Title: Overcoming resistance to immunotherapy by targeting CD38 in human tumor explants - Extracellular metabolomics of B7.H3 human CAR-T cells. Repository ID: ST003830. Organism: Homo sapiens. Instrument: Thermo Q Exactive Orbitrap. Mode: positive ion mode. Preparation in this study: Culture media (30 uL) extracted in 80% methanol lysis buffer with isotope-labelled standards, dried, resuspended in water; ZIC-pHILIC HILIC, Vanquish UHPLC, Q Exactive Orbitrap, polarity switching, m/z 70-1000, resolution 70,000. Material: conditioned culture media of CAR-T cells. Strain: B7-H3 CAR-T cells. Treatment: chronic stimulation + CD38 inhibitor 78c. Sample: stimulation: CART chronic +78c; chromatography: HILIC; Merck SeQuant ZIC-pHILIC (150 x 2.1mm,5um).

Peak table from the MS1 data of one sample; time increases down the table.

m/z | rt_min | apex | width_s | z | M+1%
138.019 | 3.64 | 5.7e5 | 10 | - | -
120.044 | 3.64 | 4.8e5 | 13 | - | -
305.086 | 3.64 | 4.7e5 | 21 | - | -
144.928 | 3.64 | 4.6e5 | 132 | - | -
248.076 | 3.64 | 4.1e5 | 38 | - | -
96.068 | 3.64 | 3.8e5 | 17 | - | -
127.091 | 3.66 | 3.3e6 | 17 | - | -
136.087 | 3.66 | 1.8e6 | 17 | - | -
283.104 | 3.66 | 1.3e6 | 22 | - | -
362.152 | 3.66 | 7.4e5 | 12 | - | -
150.066 | 3.66 | 5.7e5 | 23 | - | -
170.087 | 3.68 | 2.3e6 | 16 | - | -
145.072 | 3.68 | 2.1e6 | 15 | - | -
121.040 | 3.68 | 1.2e6 | 20 | - | -
116.045 | 3.68 | 9.1e5 | 14 | - | -
102.066 | 3.68 | 6.2e5 | 14 | - | -
73.040 | 3.68 | 5.2e5 | 12 | - | -
170.096 | 3.68 | 5.2e5 | 16 | - | -
114.068 | 3.68 | 5.1e5 | 14 | - | -
193.097 | 3.68 | 4.4e5 | 15 | - | -
215.054 | 3.68 | 4.0e5 | 13 | - | -
170.143 | 3.70 | 6.6e5 | 10 | - | -
168.113 | 3.70 | 5.5e5 | 12 | - | -
139.098 | 3.70 | 4.2e5 | 12 | - | -
145.097 | 3.70 | 3.7e5 | 8 | - | -
139.050 | 3.72 | 1.1e6 | 27 | - | -
170.021 | 3.72 | 1.1e6 | 12 | - | -
195.081 | 3.72 | 8.4e5 | 17 | - | -
273.058 | 3.72 | 7.4e5 | 16 | - | -
170.069 | 3.72 | 6.5e5 | 12 | - | -
111.092 | 3.72 | 6.4e5 | 14 | - | -
74.097 | 3.72 | 5.0e5 | 38 | - | -
124.076 | 3.74 | 3.5e6 | 13 | - | -
111.055 | 3.74 | 3.0e6 | 23 | 1 | 7
86.060 | 3.74 | 1.3e6 | 25 | - | -
112.112 | 3.74 | 6.7e5 | 57 | - | -
106.065 | 3.74 | 5.1e5 | 10 | - | -
247.144 | 3.74 | 4.1e5 | 22 | - | -
195.077 | 3.76 | 2.7e6 | 32 | - | -
118.123 | 3.76 | 1.4e6 | 15 | - | -
118.065 | 3.76 | 6.2e5 | 16 | - | -
193.002 | 3.76 | 4.3e5 | 34 | - | -
376.142 | 3.76 | 3.7e5 | 25 | - | -
151.062 | 3.78 | 3.5e6 | 19 | - | -
196.078 | 3.78 | 3.3e6 | 16 | 1 | 10
274.055 | 3.78 | 2.7e6 | 19 | - | -
346.144 | 3.78 | 1.6e6 | 12 | - | -
99.055 | 3.78 | 1.4e6 | 13 | - | -
235.069 | 3.78 | 8.6e5 | 20 | - | -
434.137 | 3.78 | 5.2e5 | 15 | - | -
122.060 | 3.78 | 5.0e5 | 16 | - | -
115.039 | 3.78 | 3.7e5 | 16 | - | -
235.008 | 3.78 | 3.6e5 | 8 | - | -
308.093 | 3.80 | 2.9e6 | 9 | 1 | 19
144.102 | 3.80 | 1.3e6 | 34 | - | -
307.097 | 3.80 | 6.7e5 | 9 | - | -
170.057 | 3.80 | 5.7e5 | 12 | - | -
170.106 | 3.80 | 5.6e5 | 13 | - | -
231.098 | 3.82 | 3.1e6 | 32 | 1 | 12
131.034 | 3.82 | 1.7e6 | 10 | - | -
312.130 | 3.82 | 1.1e6 | 22 | - | -
172.088 | 3.82 | 9.0e5 | 19 | - | -
213.087 | 3.84 | 3.5e6 | 43 | - | -
286.092 | 3.84 | 1.8e6 | 16 | 1 | 15
162.055 | 3.84 | 8.9e5 | 15 | - | -
384.129 | 3.84 | 8.6e5 | 34 | - | -
75.055 | 3.84 | 5.1e5 | 16 | - | -
249.123 | 3.86 | 1.9e6 | 20 | - | -
266.066 | 3.86 | 6.2e5 | 23 | - | -
237.048 | 3.86 | 4.8e5 | 13 | - | -
240.087 | 3.86 | 4.6e5 | 21 | - | -
209.102 | 3.88 | 1.3e6 | 30 | - | -
197.056 | 3.88 | 7.8e5 | 15 | - | -
132.066 | 3.88 | 4.8e5 | 28 | - | -
231.084 | 3.88 | 4.2e5 | 31 | - | -
220.082 | 3.88 | 3.9e5 | 14 | - | -
127.050 | 3.90 | 3.0e6 | 15 | - | -
150.113 | 3.90 | 1.9e6 | 21 | - | -
116.071 | 3.90 | 1.2e6 | 24 | - | -
196.065 | 3.90 | 8.1e5 | 20 | - | -
190.071 | 3.90 | 4.2e5 | 32 | - | -
186.076 | 3.91 | 3.0e6 | 15 | 1 | 10
153.066 | 3.91 | 1.9e6 | 29 | - | -
124.039 | 3.91 | 1.3e6 | 24 | - | -
343.064 | 3.91 | 1.1e6 | 21 | - | -
155.045 | 3.91 | 9.5e5 | 13 | - | -
297.054 | 3.91 | 9.4e5 | 19 | - | -
172.052 | 3.91 | 8.0e5 | 7 | - | -
230.139 | 3.91 | 4.5e5 | 22 | - | -
244.129 | 3.93 | 1.5e6 | 21 | - | -
196.060 | 3.93 | 1.4e6 | 27 | - | -
216.087 | 3.93 | 1.3e6 | 19 | - | -
214.155 | 3.93 | 6.9e5 | 18 | - | -
243.061 | 3.93 | 5.8e5 | 27 | - | -
172.048 | 3.93 | 4.1e5 | 17 | - | -
112.087 | 3.95 | 3.9e6 | 8 | - | -
73.076 | 3.95 | 3.8e6 | 5 | - | -
98.071 | 3.95 | 3.4e6 | 5 | - | -
140.082 | 3.95 | 2.0e6 | 13 | - | -
101.071 | 3.95 | 1.7e6 | 10 | - | -
